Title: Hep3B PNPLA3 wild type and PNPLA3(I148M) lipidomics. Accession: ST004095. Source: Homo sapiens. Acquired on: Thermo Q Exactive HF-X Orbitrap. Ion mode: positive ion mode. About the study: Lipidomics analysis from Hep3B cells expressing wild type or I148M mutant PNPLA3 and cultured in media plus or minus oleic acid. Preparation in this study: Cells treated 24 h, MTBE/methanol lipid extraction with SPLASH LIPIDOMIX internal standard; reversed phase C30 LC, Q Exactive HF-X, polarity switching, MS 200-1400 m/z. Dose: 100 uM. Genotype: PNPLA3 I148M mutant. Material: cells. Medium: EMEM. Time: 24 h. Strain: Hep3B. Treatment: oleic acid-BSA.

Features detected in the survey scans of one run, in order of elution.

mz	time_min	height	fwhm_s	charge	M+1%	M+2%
371.3267	1.62	5.7e5	10	1	21	-
279.1591	1.65	8.7e6	11	1	17	2
301.1410	1.65	5.4e6	11	1	19	2
324.2169	1.65	2.8e6	11	1	17	2
317.1149	1.65	1.5e6	10	1	16	7
342.1676	1.65	1.4e6	11	1	21	-
579.2930	1.65	9.6e5	9	1	37	-
323.1965	1.65	6.8e5	11	1	22	-
316.3210	1.65	6.5e5	13	1	22	-
378.3213	1.65	6.2e5	10	1	22	-
268.2635	1.67	5.8e5	11	1	18	-
468.3087	1.73	1.1e6	10	1	26	6
468.3895	1.78	9.2e5	49	1	31	-
568.3400	1.78	7.3e5	12	1	34	7
556.4420	1.81	1.4e6	46	-	-	-
512.4158	1.81	1.3e6	47	1	29	6
526.2931	1.81	8.2e5	7	1	29	7
544.3399	1.86	1.4e6	15	1	31	-
494.3242	1.89	4.6e6	10	1	26	4
332.3311	1.89	1.5e6	10	1	24	-
425.2145	1.89	9.3e5	11	1	23	-
403.2327	1.89	7.4e5	13	1	25	-
502.2928	1.91	1.2e6	7	1	30	6
790.5886	2.03	6.1e5	59	1	46	12
520.3399	2.05	9.6e5	17	1	27	7
482.3242	2.08	1.7e6	9	1	28	5
316.2846	2.08	9.5e5	12	1	19	-
326.3780	2.11	1.5e6	12	1	23	-
746.5622	2.13	8.8e5	99	-	-	-
330.3366	2.16	9.8e5	12	1	21	-
339.2894	2.21	9.1e5	7	1	23	-
302.3053	2.24	1.8e6	11	1	20	-
546.3554	2.31	6.6e5	14	1	30	-
482.4051	2.42	1.9e6	56	-	-	-
688.5205	2.42	1.0e6	74	1	37	10
394.3526	2.42	7.8e5	27	1	26	-
644.4943	2.47	1.6e6	15	1	33	8
350.3263	2.47	1.0e6	23	1	23	-
400.3420	2.48	4.9e6	8	1	26	3
600.4680	2.50	2.1e6	16	1	33	8
438.3788	2.50	1.1e6	36	-	-	-
311.2556	2.51	9.5e5	18	1	19	-
556.4418	2.53	2.9e6	16	1	30	6
429.2611	2.55	6.5e5	8	-	-	-
518.3218	2.58	3.6e6	10	1	26	-
512.4157	2.58	3.5e6	15	1	27	6
339.2893	2.58	5.9e5	8	1	26	-
246.2428	2.58	5.7e5	286	-	-	-
454.2926	2.59	3.8e6	6	1	24	5
468.3894	2.61	3.2e6	14	1	25	5
424.3631	2.65	2.4e6	13	1	24	78
540.4470	2.65	1.4e6	99	-	-	-
716.5516	2.65	8.5e5	52	1	43	13
464.3581	2.67	6.0e6	15	1	29	5
469.3133	2.67	1.4e6	13	1	32	-
584.4732	2.67	1.4e6	87	1	37	11
628.4993	2.67	1.2e6	91	-	-	-
363.3103	2.68	1.0e6	14	1	25	-
529.4463	2.68	1.0e6	10	1	31	-
532.9779	2.68	6.6e5	8	-	-	-
525.8580	2.68	6.6e5	7	-	-	-
380.3369	2.70	1.7e6	14	1	20	-
551.3810	2.71	7.5e6	8	1	26	5
672.5254	2.71	1.0e6	71	1	45	11
567.3552	2.71	6.0e5	9	1	32	-
544.3372	2.73	2.3e6	9	1	28	8
486.3459	2.74	9.6e5	8	-	-	-
336.3106	2.74	7.9e5	12	1	16	-
509.3340	2.74	6.6e5	7	1	27	-
360.3623	2.76	8.7e5	14	1	31	-
480.3084	2.78	8.7e6	7	1	24	4
297.2404	2.78	6.3e5	21	1	17	-
420.3321	2.85	6.8e5	15	1	25	-
654.3320	2.87	1.3e6	10	1	39	9
637.3052	2.89	1.2e6	9	1	39	10
376.2633	2.89	7.6e5	10	1	34	-
480.3450	3.00	2.4e6	13	1	27	-
470.2151	3.08	1.2e6	10	1	30	51
335.2215	3.08	9.4e5	13	1	21	-
357.2035	3.08	7.3e5	13	1	24	-
408.2932	3.11	3.4e6	10	1	28	4
482.3610	3.16	1.7e6	13	1	27	5
510.3558	3.17	5.5e6	12	1	29	5
358.3679	3.25	1.1e6	12	1	25	-
508.3766	3.32	6.3e5	14	1	27	-
536.3713	3.32	5.8e5	13	1	31	-
554.1762	3.41	1.4e6	7	1	48	31
371.1014	3.41	8.6e5	7	1	30	21
716.5517	3.65	8.4e5	81	-	-	-
672.5256	3.70	1.4e6	27	-	-	-
650.4390	3.76	2.0e6	31	1	37	9
628.4995	3.76	2.0e6	21	1	39	8
374.3629	3.76	8.5e5	10	1	23	-
428.3729	3.77	9.7e5	9	1	28	-
353.2661	3.77	6.1e5	6	1	21	-
584.4732	3.82	2.8e6	19	1	36	7
540.4470	3.89	3.2e6	18	1	34	7
496.4207	3.94	3.6e6	16	1	29	4
352.2456	3.94	6.1e5	22	1	25	-
676.4546	3.97	3.6e6	21	1	39	10
562.3266	3.97	7.7e5	9	1	35	-
520.8775	3.97	6.9e5	12	-	-	-
527.8989	3.97	6.9e5	12	-	-	-
761.5729	3.98	7.4e5	7	1	44	-
743.5604	4.00	1.9e6	7	1	46	9
738.6055	4.00	1.2e6	6	1	42	-
504.3061	4.00	1.0e6	6	1	29	-
339.2893	4.00	8.6e5	11	1	23	-
265.2524	4.00	6.7e5	6	1	21	-
756.6150	4.00	6.5e5	6	1	39	-
379.2817	4.01	4.5e6	14	1	22	3
357.2996	4.01	1.1e6	6	1	21	-
735.5750	4.01	6.0e5	13	1	58	-
452.3943	4.03	2.3e6	15	1	28	-
341.3051	4.03	7.4e5	8	1	17	-
550.3867	4.05	6.2e6	13	1	31	6
408.3682	4.09	1.7e6	14	1	26	-
391.3414	4.09	8.3e5	13	1	24	-
508.3399	4.13	1.1e6	8	1	27	-
364.3420	4.17	6.8e5	13	1	23	-
431.3846	4.46	6.6e5	14	1	30	-
430.3641	4.47	1.7e6	13	1	26	5
228.1959	4.47	1.1e6	8	1	13	-
226.1802	4.47	7.8e5	14	1	12	-
408.3085	4.47	6.9e5	14	1	24	-
538.3869	4.49	8.2e5	14	1	36	-
508.3764	4.70	8.1e5	20	1	30	-
466.3293	4.76	5.9e5	8	1	23	-
628.1948	4.85	1.4e6	6	1	60	38
538.3869	4.92	1.5e6	14	1	31	6
430.3641	4.93	9.6e5	14	1	24	-
510.3920	4.93	9.5e5	18	1	32	-
228.1959	4.93	9.4e5	13	1	13	-
745.6568	5.09	4.0e6	26	1	41	-
747.6804	5.18	8.8e5	15	1	31	-
429.2105	5.20	1.3e6	13	1	21	8
284.2948	5.26	2.4e6	12	1	18	-
424.2550	5.30	5.8e5	10	1	23	-
288.9220	5.41	5.8e5	17	-	-	-
723.6012	5.42	4.5e6	29	1	50	13
327.2270	5.42	5.8e5	7	1	17	-
739.5738	5.44	1.3e6	12	1	50	17
704.6325	5.44	8.8e5	32	1	22	-
665.5979	5.49	1.9e6	29	1	51	12
718.6464	5.49	1.2e6	33	1	55	-
746.6591	5.50	1.7e6	12	-	-	-
725.6876	5.50	7.7e5	14	-	-	-
747.6797	5.50	7.6e5	4	-	-	-
451.3613	5.55	6.5e5	18	-	-	-
436.3417	5.56	7.3e6	18	1	32	-
464.3735	5.56	7.9e5	18	-	-	-
436.3250	5.59	1.5e6	18	-	-	-
450.3574	5.62	2.0e6	18	-	-	-
464.3368	5.64	3.2e6	17	1	31	6
435.3215	5.65	5.4e6	18	-	-	-
490.3890	5.65	6.3e5	18	-	-	-
520.4358	5.67	1.3e6	16	-	-	-
819.5166	5.70	6.0e6	13	1	49	18
279.1589	5.70	3.5e6	13	1	22	-
251.1276	5.70	6.3e5	12	-	-	-
389.0305	5.70	5.7e5	6	-	-	-
209.0808	5.72	4.1e6	12	1	14	-
408.3106	5.72	1.0e6	12	1	25	-
787.5685	5.72	6.1e5	15	1	51	-
783.5744	5.78	8.0e5	6	1	48	-
371.3155	5.86	1.4e6	11	1	24	-
388.3422	5.86	8.6e5	11	1	23	-
416.3734	5.86	5.7e5	8	1	33	-
393.2976	5.88	4.4e6	8	1	24	3
578.4181	6.00	1.1e6	20	-	-	-
536.3712	6.00	8.7e5	8	1	39	-
552.4025	6.01	1.3e6	18	1	36	6
759.6723	6.16	8.2e5	17	1	37	-
760.6916	6.16	6.3e5	21	1	62	19
745.6567	6.17	6.9e6	27	1	42	-
723.6011	6.17	6.3e6	19	1	50	14
665.5978	6.17	1.9e6	29	1	46	14
683.6084	6.17	1.7e6	26	1	50	15
747.6783	6.17	9.1e5	28	1	29	-
699.6036	6.19	1.5e6	18	1	52	-
739.5738	6.19	9.1e5	25	1	49	19
526.4314	6.22	2.4e6	256	-	-	-
926.6882	6.22	6.8e5	7	2	114	-
725.6878	6.23	1.7e6	16	1	47	13
367.3359	6.25	1.0e6	8	1	29	-
401.3413	6.32	9.5e5	7	1	24	-
955.7093	6.36	6.5e5	6	2	112	-
702.2142	6.37	1.9e6	6	1	65	52
740.5788	6.47	5.8e5	38	1	39	-
745.6567	6.48	7.9e6	42	1	43	-
723.6011	6.48	7.7e6	54	1	53	13
482.4051	6.48	1.8e6	414	-	-	-
699.6037	6.48	1.8e6	78	1	50	-
684.6120	6.48	1.2e6	51	-	-	-
759.6723	6.48	1.0e6	52	1	40	-
790.5888	6.50	7.2e5	82	-	-	-
662.4977	6.50	6.1e5	7	3	116	-
984.7295	6.51	6.5e5	6	2	103	-
703.6282	6.53	5.0e6	56	1	29	-
570.4576	6.53	2.5e6	420	-	-	-
